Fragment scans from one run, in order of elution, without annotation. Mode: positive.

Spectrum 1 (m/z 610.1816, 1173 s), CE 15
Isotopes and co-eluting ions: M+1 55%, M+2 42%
medium, 5-25%:
147.0656 267.9974 282.0548 283.0509 326.9650 357.0613 357.0689 400.9831 610.1793
strong, above 25% of base peak:
221.0840 266.9982 281.0501 355.0692 356.0689

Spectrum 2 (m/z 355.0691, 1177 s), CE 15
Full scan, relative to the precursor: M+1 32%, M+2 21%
medium, 5-25%:
178.9615 193.0157 222.9347 251.9641 252.9639 267.9968 268.9809 268.9964 284.2876 341.0228 355.0692
strong, above 25% of base peak:
248.1949 250.9657 266.9987

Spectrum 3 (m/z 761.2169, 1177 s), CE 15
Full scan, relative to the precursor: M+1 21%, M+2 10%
medium, 5-25%:
222.0829 506.0978
strong, above 25% of base peak:
147.0647 149.0451 207.0334 221.0852 281.0517 282.0514 283.0480 341.0168 342.0189 343.0070 343.0165 505.1027

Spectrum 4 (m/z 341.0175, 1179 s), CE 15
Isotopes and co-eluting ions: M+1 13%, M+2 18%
weak, below 5%:
108.1467 109.0995 123.1136 123.1182 241.2439 282.9369 283.0337
medium, 5-25%:
241.2378 296.2929 296.9229 324.9825 327.9653
strong, above 25% of base peak:
240.2317 326.9665

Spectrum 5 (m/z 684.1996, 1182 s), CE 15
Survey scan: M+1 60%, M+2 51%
medium, 5-25%:
147.0656 324.9863 356.0705 400.9844 430.0872 684.2000
strong, above 25% of base peak:
207.0331 221.0844 266.9995 281.0502 341.0171 342.0179 355.0696 429.0871

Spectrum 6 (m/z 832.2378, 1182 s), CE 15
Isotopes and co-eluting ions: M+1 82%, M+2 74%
medium, 5-25%:
147.0649 207.0339 282.0509 283.0498 326.9642 356.0637 356.0723 357.0692 415.0354
strong, above 25% of base peak:
221.0848 266.9982 281.0505 341.0163 355.0696

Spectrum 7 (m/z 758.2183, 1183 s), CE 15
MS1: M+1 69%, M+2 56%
medium, 5-25%:
207.0318 266.9980 326.9662 342.0155 355.0687 415.0334 429.0882 503.1054 758.2191
strong, above 25% of base peak:
147.0661 221.0840 281.0508 282.0514 341.0172

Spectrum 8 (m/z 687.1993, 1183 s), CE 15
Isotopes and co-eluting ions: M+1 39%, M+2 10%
medium, 5-25%:
147.0672 207.0316 221.0845 223.0790 283.0505 341.0203 356.0723 357.0634 429.0882
strong, above 25% of base peak:
266.9989 341.0129 342.0188 343.0142 431.0877

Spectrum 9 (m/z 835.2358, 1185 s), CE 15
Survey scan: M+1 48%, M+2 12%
medium, 5-25%:
207.0305 222.0856 223.0805 417.0328 835.2317
strong, above 25% of base peak:
221.0834 267.0016 281.0483 282.0496 283.0489 341.0168 355.0670 356.0705 357.0678

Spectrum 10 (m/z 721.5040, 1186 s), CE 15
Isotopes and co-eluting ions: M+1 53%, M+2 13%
strong, above 25% of base peak:
101.1124 114.8927 159.8790 168.0642 176.8747 246.7823 327.0760 340.2888 406.7144 460.2499 591.5060 695.6482 696.6048 721.5074

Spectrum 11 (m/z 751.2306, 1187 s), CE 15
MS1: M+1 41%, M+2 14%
strong, above 25% of base peak:
147.1046 227.1996 236.1454 236.1529 309.2718 417.3239 439.2051 456.3774 495.2633 506.8601 514.4136 521.4661 718.4683 719.6455

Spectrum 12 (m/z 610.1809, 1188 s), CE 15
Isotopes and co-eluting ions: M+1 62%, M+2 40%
medium, 5-25%:
147.0658 222.0866 267.9996 268.9977 282.0514 326.9645 400.9879 401.9850
strong, above 25% of base peak:
221.0829 266.9984 281.0511 355.0680 356.0698 357.0658

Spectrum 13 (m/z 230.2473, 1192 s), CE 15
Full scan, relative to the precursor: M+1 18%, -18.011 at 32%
strong, above 25% of base peak:
120.0820 131.0624 146.0722 147.0711 151.0695 155.0842 159.0985 176.1409 190.0868 202.1362 205.1072 212.1456 212.2318 230.2478

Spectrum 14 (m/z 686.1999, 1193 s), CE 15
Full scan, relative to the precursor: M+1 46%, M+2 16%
strong, above 25% of base peak:
147.0645 207.0320 221.0835 266.9985 341.0185 342.0171 343.0144 344.0157 355.0689 356.0704 357.0682 429.0875 430.0938 431.0875

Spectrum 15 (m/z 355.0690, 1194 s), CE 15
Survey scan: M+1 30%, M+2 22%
medium, 5-25%:
222.9357 251.9730 268.0005 268.9806 271.2189 326.9600 339.1913 340.1874 341.0212
strong, above 25% of base peak:
177.9666 250.9682 251.9645 266.9934 267.0000

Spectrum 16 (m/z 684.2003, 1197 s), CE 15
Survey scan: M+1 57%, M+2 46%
medium, 5-25%:
147.0644 281.0512 343.0161 356.0677 400.9812 430.0882 431.0845
strong, above 25% of base peak:
207.0314 221.0843 266.9993 341.0173 342.0169 355.0688 429.0872

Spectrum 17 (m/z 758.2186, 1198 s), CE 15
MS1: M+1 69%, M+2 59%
medium, 5-25%:
147.0659 207.0311 267.0002 282.0505 283.0483 326.9649 355.0701 415.0381 429.0881 503.1054 758.2201
strong, above 25% of base peak:
221.0846 281.0504 341.0179

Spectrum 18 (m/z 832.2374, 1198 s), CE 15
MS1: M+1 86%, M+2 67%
medium, 5-25%:
147.0653 207.0326 282.0515 326.9652 342.0192 357.0686 400.9862 429.0891
strong, above 25% of base peak:
221.0843 266.9980 281.0509 341.0171 355.0698 356.0694

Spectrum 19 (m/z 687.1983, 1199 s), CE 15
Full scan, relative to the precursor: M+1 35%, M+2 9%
strong, above 25% of base peak:
147.0665 207.0334 221.0828 223.0808 266.9973 281.0497 341.0157 342.0196 343.0143 344.0119 357.0713 431.0855 432.0836 687.1967

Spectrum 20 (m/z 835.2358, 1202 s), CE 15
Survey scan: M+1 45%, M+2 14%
strong, above 25% of base peak:
147.0648 221.0841 266.9986 281.0439 281.0523 282.0522 283.0444 283.0509 341.0154 355.0711 356.0691 357.0667 358.0669 835.2324

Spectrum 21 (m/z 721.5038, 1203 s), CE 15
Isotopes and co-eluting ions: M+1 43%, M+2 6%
strong, above 25% of base peak:
112.8958 178.8727 226.1600 248.2157 262.7570 299.2891 300.8639 309.0176 351.7277 638.3789 682.4080 687.5547 695.6204 697.2977

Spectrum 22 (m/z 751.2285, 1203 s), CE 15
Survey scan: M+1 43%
strong, above 25% of base peak:
112.8951 138.1162 236.1467 260.7602 444.2023 474.3855 495.2644 514.4023 552.3323 579.5359 663.4590 697.2791 700.8730 736.1923

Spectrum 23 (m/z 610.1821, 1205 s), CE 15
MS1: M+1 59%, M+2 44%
medium, 5-25%:
149.0442 267.9960 268.9999 282.0508 401.9820 610.1849
strong, above 25% of base peak:
147.0652 221.0848 266.9992 281.0521 355.0675 356.0684 357.0705 400.9844

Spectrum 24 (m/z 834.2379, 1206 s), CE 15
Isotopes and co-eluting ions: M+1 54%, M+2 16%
medium, 5-25%:
267.9991 341.0108 834.2346
strong, above 25% of base peak:
147.0655 207.0344 221.0850 266.9980 281.0500 282.0514 283.0500 355.0678 356.0674 356.0746 357.0676

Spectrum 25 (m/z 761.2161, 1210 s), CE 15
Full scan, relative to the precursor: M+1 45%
medium, 5-25%:
207.0340 221.0844 266.9994 282.0485 282.0560 326.9626 342.0152 343.0169 356.0701 357.0681
strong, above 25% of base peak:
281.0501 283.0504 341.0177 417.0316

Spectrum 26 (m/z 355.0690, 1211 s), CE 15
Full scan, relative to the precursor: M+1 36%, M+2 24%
medium, 5-25%:
178.9629 178.9676 222.9360 251.1550 267.9980 268.9951 282.0517 285.0107 296.2958 341.0132
strong, above 25% of base peak:
250.9677 251.9690 266.9981 268.9767

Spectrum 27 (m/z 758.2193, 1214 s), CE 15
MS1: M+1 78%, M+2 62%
medium, 5-25%:
207.0331 266.9969 326.9643 342.0168 343.0159 355.0689 415.0353 429.0876 758.2151
strong, above 25% of base peak:
147.0659 221.0851 281.0506 282.0509 341.0173

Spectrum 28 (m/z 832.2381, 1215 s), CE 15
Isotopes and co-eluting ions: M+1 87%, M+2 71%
medium, 5-25%:
147.0646 207.0334 267.0002 282.0463 326.9648 341.0191 357.0664 400.9815 415.0355 832.2369
strong, above 25% of base peak:
221.0842 281.0509 355.0687 356.0701

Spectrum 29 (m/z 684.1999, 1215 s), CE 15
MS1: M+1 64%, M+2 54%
medium, 5-25%:
147.0656 282.0522 343.0137 356.0700 430.0861 431.0846
strong, above 25% of base peak:
207.0315 221.0838 267.0000 281.0513 341.0173 342.0180 355.0692 429.0874

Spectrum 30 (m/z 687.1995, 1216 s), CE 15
strong, above 25% of base peak:
207.0327 221.0846 240.7293 266.9995 268.9973 341.0201 342.0190 343.0135 355.0706 357.0644 429.0904 430.0916 431.0821 431.0909

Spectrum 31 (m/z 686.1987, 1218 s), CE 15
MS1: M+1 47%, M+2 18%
strong, above 25% of base peak:
147.0660 207.0335 221.0854 223.0806 266.9971 281.0526 341.0161 341.0234 342.0168 343.0164 355.0696 429.0878 431.0858 686.1978

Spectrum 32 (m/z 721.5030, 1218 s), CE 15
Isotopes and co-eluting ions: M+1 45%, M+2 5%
medium, 5-25%:
114.8925 131.0712 152.1089 160.9031 182.0090 199.1660 232.8128 297.8554 413.7883 446.3385 694.6081 704.4832
strong, above 25% of base peak:
191.8436 721.5103

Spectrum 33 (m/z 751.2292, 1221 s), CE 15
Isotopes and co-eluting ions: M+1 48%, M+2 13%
strong, above 25% of base peak:
112.8951 114.8947 168.0522 215.8477 216.1826 236.1500 382.4086 495.2670 598.5425 635.0425 679.6315 712.8297 724.5562 751.2340

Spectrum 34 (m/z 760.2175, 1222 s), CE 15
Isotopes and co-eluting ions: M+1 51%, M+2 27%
medium, 5-25%:
327.9654 342.0161 355.0689 356.0671 505.1073 760.2170
strong, above 25% of base peak:
147.0661 207.0325 221.0837 281.0511 282.0515 283.0479 341.0166 343.0153

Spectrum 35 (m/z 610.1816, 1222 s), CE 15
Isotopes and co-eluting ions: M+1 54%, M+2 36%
medium, 5-25%:
222.0822 267.9988 268.9973 282.0539 326.9651 356.0751 357.0691
strong, above 25% of base peak:
147.0660 221.0845 266.9994 281.0508 355.0691 356.0666 400.9848

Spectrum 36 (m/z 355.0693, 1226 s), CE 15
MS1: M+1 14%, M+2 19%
medium, 5-25%:
132.0830 192.8908 222.9378 250.9653 250.9740 252.9448 265.0930 268.9750 268.9909 283.1834 355.0725
strong, above 25% of base peak:
266.9930 267.0001 267.9985

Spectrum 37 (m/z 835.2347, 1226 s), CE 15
medium, 5-25%:
268.9949 358.0676 565.5139
strong, above 25% of base peak:
221.0843 266.9993 267.9961 281.0501 282.0532 283.0502 341.0183 342.0119 355.0720 356.0728 357.0683

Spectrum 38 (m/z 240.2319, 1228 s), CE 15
strong, above 25% of base peak:
108.0445 136.1104 150.1301 155.1465 160.0753 167.0661 178.0979 178.9623 181.1059 183.0930 184.1101 208.0295 213.1129 240.2291

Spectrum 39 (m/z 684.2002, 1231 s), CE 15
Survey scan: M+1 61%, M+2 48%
medium, 5-25%:
147.0647 149.0460 266.9985 281.0506 342.0177 343.0185 400.9833 430.0897 684.2029
strong, above 25% of base peak:
207.0320 221.0842 341.0177 355.0702 429.0877

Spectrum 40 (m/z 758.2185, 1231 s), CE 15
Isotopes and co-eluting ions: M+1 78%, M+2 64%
medium, 5-25%:
207.0319 283.0490 326.9668 342.0180 415.0349 429.0904 503.1065 758.2186
strong, above 25% of base peak:
147.0662 221.0848 281.0500 282.0509 341.0180 355.0696

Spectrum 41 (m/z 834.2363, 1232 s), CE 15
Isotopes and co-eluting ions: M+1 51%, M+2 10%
medium, 5-25%:
222.0796 222.0889 267.9988 283.0472 834.2302
strong, above 25% of base peak:
147.0639 221.0837 266.9968 281.0507 282.0511 341.0210 355.0711 356.0696 357.0699

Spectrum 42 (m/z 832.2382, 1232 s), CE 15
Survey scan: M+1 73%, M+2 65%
medium, 5-25%:
147.0662 207.0313 222.0854 266.9963 282.0512 326.9619 357.0699 415.0351 832.2378
strong, above 25% of base peak:
221.0843 281.0508 341.0180 355.0691 356.0687

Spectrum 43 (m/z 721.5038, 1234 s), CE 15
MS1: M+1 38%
strong, above 25% of base peak:
100.0756 112.0750 112.8965 114.8952 141.9135 203.7615 255.8400 264.7620 285.0951 487.3535 491.3858 658.2491 686.7311 721.5089

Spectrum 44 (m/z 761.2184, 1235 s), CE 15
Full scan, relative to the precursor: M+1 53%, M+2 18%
medium, 5-25%:
282.0487 282.0564 326.9678 328.9619 342.0212 761.2183
strong, above 25% of base peak:
147.0655 223.0812 281.0507 281.0563 283.0478 284.0488 341.0168 343.0134

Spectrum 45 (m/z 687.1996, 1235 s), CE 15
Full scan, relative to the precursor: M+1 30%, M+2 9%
medium, 5-25%:
222.0850 268.0003 342.0116 430.0893
strong, above 25% of base peak:
147.0659 207.0320 221.0823 268.9949 341.0172 342.0201 343.0153 344.0238 357.0714 431.0867

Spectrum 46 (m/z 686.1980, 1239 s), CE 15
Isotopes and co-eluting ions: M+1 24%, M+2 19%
medium, 5-25%:
149.0434 221.0838 357.0614 429.0879 431.0773 432.0896
strong, above 25% of base peak:
207.0326 266.9995 281.0503 341.0159 342.0155 343.0125 355.0719 431.0874

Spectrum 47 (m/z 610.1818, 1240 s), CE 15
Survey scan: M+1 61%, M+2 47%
medium, 5-25%:
147.0659 250.9659 267.9998 282.0492 326.9685 357.0728 400.9816 400.9907 415.0369
strong, above 25% of base peak:
221.0845 266.9992 281.0504 355.0694 356.0719

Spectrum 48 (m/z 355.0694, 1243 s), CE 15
medium, 5-25%:
178.9686 250.9609 251.9671 252.9658 268.0016 268.9962 281.9245 296.2927 324.9854 339.2372 341.0202 355.0657
strong, above 25% of base peak:
250.9696 267.0004

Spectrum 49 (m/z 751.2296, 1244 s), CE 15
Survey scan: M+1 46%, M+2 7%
strong, above 25% of base peak:
102.9938 111.0408 112.8952 161.0998 176.8807 184.0766 236.1480 260.7636 336.6925 456.3665 474.3781 664.0097 676.1573 736.4437

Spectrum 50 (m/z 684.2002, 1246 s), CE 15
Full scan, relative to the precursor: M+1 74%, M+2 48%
medium, 5-25%:
147.0647 221.0847 266.9996 324.9852 343.0131 356.0690 400.9811 430.0884
strong, above 25% of base peak:
207.0325 281.0510 341.0177 342.0174 355.0684 429.0869

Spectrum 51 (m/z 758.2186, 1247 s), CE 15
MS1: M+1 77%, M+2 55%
medium, 5-25%:
207.0311 266.9990 281.0568 282.0508 326.9648 342.0192 355.0702 415.0349 429.0872 503.1053
strong, above 25% of base peak:
147.0654 221.0838 281.0499 341.0172

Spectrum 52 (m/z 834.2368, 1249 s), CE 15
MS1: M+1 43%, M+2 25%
strong, above 25% of base peak:
221.0838 266.9988 267.9959 281.0500 281.0571 282.0519 326.9665 355.0619 355.0721 356.0670 356.0756 357.0662 415.0334 834.2410

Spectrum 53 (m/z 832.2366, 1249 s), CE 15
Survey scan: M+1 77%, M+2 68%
medium, 5-25%:
147.0653 207.0325 282.0497 356.0751 357.0682 400.9805 415.0316 832.2393
strong, above 25% of base peak:
221.0839 266.9992 281.0512 341.0170 355.0685 356.0679

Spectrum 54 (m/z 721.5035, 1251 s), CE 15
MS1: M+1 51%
strong, above 25% of base peak:
112.8943 114.8903 168.1273 176.8747 206.9310 347.7368 348.9669 363.1308 428.3417 567.3458 591.1913 692.5627 705.4556 721.5027

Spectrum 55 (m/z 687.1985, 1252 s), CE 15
medium, 5-25%:
221.0835 223.0791 282.0482 326.9837 341.0220 355.0656 357.0668
strong, above 25% of base peak:
207.0328 266.9982 341.0145 342.0181 343.0129 344.0163 431.0867

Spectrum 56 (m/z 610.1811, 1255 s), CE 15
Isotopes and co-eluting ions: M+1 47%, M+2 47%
medium, 5-25%:
147.0665 149.0441 222.0855 268.0002 268.9943 326.9642 357.0617 357.0692 400.9829
strong, above 25% of base peak:
221.0835 266.9986 281.0500 355.0695 356.0701

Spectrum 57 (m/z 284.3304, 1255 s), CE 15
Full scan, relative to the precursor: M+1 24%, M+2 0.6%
weak, below 5%:
168.0694 247.7818 253.9431 268.3014
medium, 5-25%:
109.1011 136.0439 136.1179 223.1148 228.1476 250.9900 254.9158 258.1606 270.1464
strong, above 25% of base peak:
284.3283

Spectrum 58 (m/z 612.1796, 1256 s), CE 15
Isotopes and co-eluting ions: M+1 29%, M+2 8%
strong, above 25% of base peak:
147.0652 221.0850 222.0856 223.0812 266.9999 267.9970 268.9942 281.0515 282.0521 283.0491 355.0663 356.0713 357.0694 401.9858

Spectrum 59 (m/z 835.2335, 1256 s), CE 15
strong, above 25% of base peak:
147.0645 221.0820 222.0820 222.0871 266.9950 268.9966 281.0492 282.0545 341.0174 355.0674 356.0733 357.0680 358.0728 400.9801

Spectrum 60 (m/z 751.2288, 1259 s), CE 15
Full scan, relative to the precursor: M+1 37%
strong, above 25% of base peak:
112.8952 128.1228 311.2893 421.1200 456.3517 462.3058 473.3663 481.4226 484.8720 509.4641 661.1556 695.5175 697.5544 741.7142

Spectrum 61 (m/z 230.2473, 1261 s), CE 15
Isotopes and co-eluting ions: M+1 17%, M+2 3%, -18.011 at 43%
strong, above 25% of base peak:
127.0514 133.0886 133.0980 141.0701 157.0892 161.0844 174.1285 177.1136 184.0233 187.1210 188.0948 193.0160 196.9823 215.1099

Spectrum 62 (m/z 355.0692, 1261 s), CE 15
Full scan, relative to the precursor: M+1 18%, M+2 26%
medium, 5-25%:
109.1042 160.1042 178.9671 238.9484 251.9719 252.9664 267.9995 268.9954 339.1872 341.0187
strong, above 25% of base peak:
250.9700 266.9941 266.9994 324.9856

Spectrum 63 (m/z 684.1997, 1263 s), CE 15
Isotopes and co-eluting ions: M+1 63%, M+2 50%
medium, 5-25%:
147.0663 281.0503 343.0150 356.0714 400.9844 430.0872 684.2039
strong, above 25% of base peak:
207.0311 221.0839 266.9992 341.0180 342.0166 355.0674 429.0874

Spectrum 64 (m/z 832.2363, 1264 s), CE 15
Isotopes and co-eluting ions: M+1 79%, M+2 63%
medium, 5-25%:
147.0659 267.9987 282.0513 341.0160 357.0660 400.9825 832.2359
strong, above 25% of base peak:
207.0329 221.0849 266.9976 281.0509 326.9645 355.0698 356.0692

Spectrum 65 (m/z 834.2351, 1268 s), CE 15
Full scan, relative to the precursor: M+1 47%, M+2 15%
medium, 5-25%:
207.0306 222.0838 268.9953 326.9625 342.0156
strong, above 25% of base peak:
221.0844 266.9999 281.0503 282.0495 283.0499 355.0703 356.0679 357.0670 834.2379

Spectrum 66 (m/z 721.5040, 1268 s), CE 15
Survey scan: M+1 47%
medium, 5-25%:
235.1093 264.7549 367.2805 655.7510 696.5068
strong, above 25% of base peak:
112.8953 176.8751 382.7905 390.8206 428.9508 460.6721 507.4044 660.4409 721.5112

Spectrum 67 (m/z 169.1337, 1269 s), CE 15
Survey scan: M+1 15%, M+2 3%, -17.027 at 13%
strong, above 25% of base peak:
122.9577 128.0610 150.0719 154.0649 156.0789

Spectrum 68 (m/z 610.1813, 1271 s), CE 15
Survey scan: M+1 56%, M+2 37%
medium, 5-25%:
147.0650 149.0439 222.0847 267.9962 281.0471 282.0513 357.0638 400.9826 401.9809
strong, above 25% of base peak:
221.0836 266.9991 281.0532 355.0679 356.0677

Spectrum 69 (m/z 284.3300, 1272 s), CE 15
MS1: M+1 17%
weak, below 5%:
131.0573 158.0667 180.9454 181.0756 193.9949 226.2096 234.8409 240.2333 250.9678 250.9893 252.9486
medium, 5-25%:
212.9823 230.1725
strong, above 25% of base peak:
284.3314

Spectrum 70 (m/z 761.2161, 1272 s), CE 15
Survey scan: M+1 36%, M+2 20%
medium, 5-25%:
209.0291 268.9983
strong, above 25% of base peak:
147.0651 207.0358 221.0852 222.0887 281.0508 282.0527 283.0471 341.0175 342.0166 343.0135 343.0199 505.1051

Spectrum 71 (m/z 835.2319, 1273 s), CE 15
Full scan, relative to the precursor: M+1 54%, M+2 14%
medium, 5-25%:
269.9960 281.0471
strong, above 25% of base peak:
207.0302 221.0837 266.9978 281.0530 282.0521 283.0467 355.0678 356.0707 357.0673 358.0650 417.0372 808.5803

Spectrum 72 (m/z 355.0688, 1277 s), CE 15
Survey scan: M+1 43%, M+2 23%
medium, 5-25%:
168.1008 236.7320 251.9572 267.9992 268.9730
strong, above 25% of base peak:
250.9640 250.9715 266.9980 268.9795 268.9933 268.9997 339.1851 340.1917 341.0147

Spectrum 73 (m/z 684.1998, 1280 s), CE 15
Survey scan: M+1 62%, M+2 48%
medium, 5-25%:
147.0657 221.0807 266.9977 342.0145 342.0213 343.0170 430.0894 431.0851
strong, above 25% of base peak:
207.0311 221.0857 281.0524 341.0172 355.0694 429.0873

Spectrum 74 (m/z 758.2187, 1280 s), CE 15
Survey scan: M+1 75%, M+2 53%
medium, 5-25%:
147.0657 207.0332 282.0522 283.0516 326.9646 343.0128 355.0674 415.0349 429.0875 503.1048 758.2153
strong, above 25% of base peak:
221.0837 281.0505 341.0174

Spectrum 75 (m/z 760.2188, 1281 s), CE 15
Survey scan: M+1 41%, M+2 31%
medium, 5-25%:
147.0657 207.0328 282.0456 326.9656 342.0207 343.0145 355.0682 430.0884 760.2214
strong, above 25% of base peak:
221.0835 281.0500 282.0515 283.0474 341.0150

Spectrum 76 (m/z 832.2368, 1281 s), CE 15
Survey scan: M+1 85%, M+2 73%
medium, 5-25%:
207.0334 222.0849 282.0501 342.0222 832.2419
strong, above 25% of base peak:
147.0656 221.0841 266.9986 281.0511 341.0172 355.0666 355.0738 356.0700 357.0652

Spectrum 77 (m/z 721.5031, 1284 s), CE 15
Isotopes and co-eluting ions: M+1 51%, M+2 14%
medium, 5-25%:
176.8808 281.0530 282.8133 354.6829 386.2973 425.3726 468.3563 538.0869
strong, above 25% of base peak:
100.1347 105.9983 112.8959 147.1185 533.2861 721.4949

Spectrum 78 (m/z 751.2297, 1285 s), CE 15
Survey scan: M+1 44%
strong, above 25% of base peak:
112.8954 114.8932 214.1193 236.1500 251.7342 281.0578 293.7282 332.7443 334.8692 359.0633 457.3583 479.3970 537.4913 734.3416

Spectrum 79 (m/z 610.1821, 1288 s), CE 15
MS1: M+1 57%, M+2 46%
medium, 5-25%:
207.0317 267.9997 282.0510 326.9620 356.0649 356.0752 357.0665 400.9829 401.9840
strong, above 25% of base peak:
147.0655 221.0844 266.9997 281.0505 355.0681

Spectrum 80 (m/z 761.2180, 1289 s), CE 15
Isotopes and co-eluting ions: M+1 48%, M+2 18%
medium, 5-25%:
147.0648 207.0345 208.0331 341.0182 342.0160 355.0727 357.0686 505.1014
strong, above 25% of base peak:
221.0843 223.0819 281.0503 282.0508 283.0479 343.0133

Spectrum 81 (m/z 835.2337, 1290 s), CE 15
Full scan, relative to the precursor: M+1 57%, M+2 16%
medium, 5-25%:
207.0299 268.9951 341.0150 563.5010
strong, above 25% of base peak:
221.0830 266.9964 281.0509 282.0523 283.0461 343.0139 355.0692 356.0698 357.0683 835.2317

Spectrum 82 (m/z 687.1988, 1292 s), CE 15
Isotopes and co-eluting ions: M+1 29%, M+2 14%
medium, 5-25%:
223.0811 266.9994 341.0092 357.0647 430.0892
strong, above 25% of base peak:
147.0657 221.0828 268.9952 281.0514 341.0166 343.0163 402.9841 431.0842 432.0841

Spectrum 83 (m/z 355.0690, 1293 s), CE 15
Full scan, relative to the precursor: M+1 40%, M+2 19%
medium, 5-25%:
207.0283 214.1090 222.9360 251.9676 252.9622 268.0038 268.9747 268.9961 339.1764 341.0157
strong, above 25% of base peak:
250.9693 266.9979 267.9985 324.9844

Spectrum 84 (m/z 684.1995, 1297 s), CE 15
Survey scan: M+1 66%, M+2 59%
medium, 5-25%:
147.0662 149.0465 343.0145 356.0719 430.0891 684.2000
strong, above 25% of base peak:
207.0317 221.0855 266.9979 281.0494 341.0176 342.0175 355.0678 429.0882

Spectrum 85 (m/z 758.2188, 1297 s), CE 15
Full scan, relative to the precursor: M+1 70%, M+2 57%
medium, 5-25%:
147.0655 207.0322 283.0484 326.9661 342.0182 355.0706 415.0343 429.0861 503.1021 758.2201
strong, above 25% of base peak:
221.0843 281.0507 282.0513 341.0176

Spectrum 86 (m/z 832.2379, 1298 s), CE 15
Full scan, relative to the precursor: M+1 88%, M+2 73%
medium, 5-25%:
147.0648 207.0319 326.9653 341.0134 341.0189 342.0188 832.2348
strong, above 25% of base peak:
221.0850 266.9991 281.0506 282.0512 355.0682 356.0691 357.0676

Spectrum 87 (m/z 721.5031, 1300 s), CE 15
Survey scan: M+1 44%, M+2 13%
medium, 5-25%:
112.8959 155.1289 213.1994 398.3572 424.0150 503.0074 534.4263 568.2678 636.5605 649.0082 693.5297 696.5967
strong, above 25% of base peak:
382.9756 721.4963

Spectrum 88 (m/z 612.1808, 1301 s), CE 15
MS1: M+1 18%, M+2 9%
strong, above 25% of base peak:
147.0651 221.0863 222.0840 266.9977 268.0027 268.9981 281.0504 282.0486 283.0484 283.2629 355.0663 356.0708 357.0660 402.9812

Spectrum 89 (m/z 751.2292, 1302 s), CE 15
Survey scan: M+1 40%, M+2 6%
strong, above 25% of base peak:
112.8937 114.8931 162.0559 236.1500 452.0842 456.3623 495.2703 509.4380 509.4536 592.3603 620.1941 714.5471 732.5438 751.2290

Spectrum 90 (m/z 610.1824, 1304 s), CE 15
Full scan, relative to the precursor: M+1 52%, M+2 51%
medium, 5-25%:
147.0654 207.0325 222.0874 267.9975 281.0563 282.0517 357.0661 400.9759 400.9860
strong, above 25% of base peak:
221.0857 266.9989 281.0499 355.0692 356.0689

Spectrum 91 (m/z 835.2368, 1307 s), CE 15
strong, above 25% of base peak:
147.0646 221.0839 223.0801 266.9962 281.0515 282.0510 283.0487 341.0160 355.0675 355.0749 356.0676 356.0742 357.0673 835.2256

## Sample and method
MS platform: Waters SYNAPT G2-S
